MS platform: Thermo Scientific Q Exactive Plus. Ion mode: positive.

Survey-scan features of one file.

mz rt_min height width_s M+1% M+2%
142.159 18.07 3.4e6 7 - -
122.096 18.07 3.2e6 6 - -
158.964 18.07 2.9e6 2 - -
224.128 18.07 2.5e6 2 - -
294.939 18.07 1.9e6 2 - -
274.274 18.07 1.1e6 2 16 -
90.091 18.07 8.1e5 3 - -
194.117 18.07 7.6e5 3 - -
138.091 18.07 5.3e5 3 - -
108.081 18.07 5.0e5 6 - -
121.039 18.07 4.5e5 4 - -
139.050 18.07 4.4e5 3 - -
156.138 18.07 4.2e5 6 - -
103.955 18.07 4.0e5 6 - -
222.112 18.07 3.9e5 2 - -
109.521 18.09 3.5e6 5 - -
141.958 18.09 3.3e6 7 4 19
111.522 18.09 2.5e6 5 - -
163.990 18.09 2.4e6 5 - -
207.017 18.09 2.4e6 5 7 41
223.988 18.09 2.3e6 13 - -
205.017 18.09 2.1e6 6 - -
120.025 18.09 2.0e6 3 - -
109.022 18.09 1.8e6 8 - -
138.995 18.09 1.5e6 5 - -
165.991 18.09 1.4e6 5 - -
97.969 18.09 1.3e6 5 - -
181.988 18.09 1.2e6 4 - -
153.993 18.09 1.1e6 5 - -
91.504 18.09 8.8e5 5 - -
98.961 18.09 8.6e5 6 - -
112.519 18.09 8.3e5 5 - -
131.533 18.09 8.2e5 6 - -
140.995 18.09 7.7e5 4 - -
121.023 18.09 7.6e5 6 - -
100.014 18.09 6.6e5 5 - -
167.986 18.09 6.1e5 4 - -
143.981 18.09 6.0e5 5 - -
526.312 18.09 5.9e5 8 40 -
181.014 18.09 5.6e5 5 - -
180.989 18.09 5.4e5 4 - -
111.519 18.09 5.3e5 5 - -
89.008 18.09 5.1e5 5 - -
140.961 18.09 4.9e5 5 - -
195.993 18.09 4.3e5 17 - -
114.016 18.09 4.2e5 5 - -
184.001 18.09 4.0e5 4 - -
110.521 18.11 2.2e6 8 - -
90.507 18.11 2.0e6 6 - -
113.016 18.11 1.4e6 6 - -
112.966 18.11 1.4e6 7 - -
109.515 18.11 1.2e6 7 - -
117.959 18.11 8.9e5 8 - -
90.526 18.11 8.2e5 6 - -
158.986 18.11 7.3e5 7 - -
101.508 18.11 6.0e5 5 - -
102.034 18.11 5.9e5 5 - -
107.517 18.11 5.5e5 9 - -
152.995 18.11 5.4e5 9 - -
130.521 18.11 4.8e5 10 - -
108.517 18.12 2.7e6 8 - -
92.037 18.12 2.7e6 9 6 18
99.013 18.12 1.8e6 10 - -
172.956 18.12 1.3e6 5 - -
99.012 18.12 6.2e5 8 - -
174.956 18.12 4.9e5 4 - -
174.953 18.12 4.0e5 5 - -
97.514 18.13 2.0e6 8 7 7
84.081 18.15 2.4e6 18 7 -
111.968 18.15 6.5e5 11 - -
131.974 18.15 6.0e5 30 - -
137.987 18.15 5.6e5 14 - -
200.995 18.20 6.6e5 29 - -
169.977 18.21 4.6e5 27 - -
158.003 18.24 4.2e5 36 - -
199.987 18.35 7.1e5 48 - -
158.961 18.46 2.1e6 33 - -
171.993 18.49 5.5e5 69 - -
149.023 18.51 7.0e5 63 - -
158.961 18.68 2.1e6 7 - -
118.086 18.76 2.5e6 7 - -
88.076 18.77 1.2e6 25 - -
158.961 18.87 1.8e6 17 - -
88.076 19.03 1.4e6 17 - -
158.961 19.08 1.6e6 54 - -
88.076 19.29 1.6e6 18 - -
88.076 19.65 1.7e6 18 - -
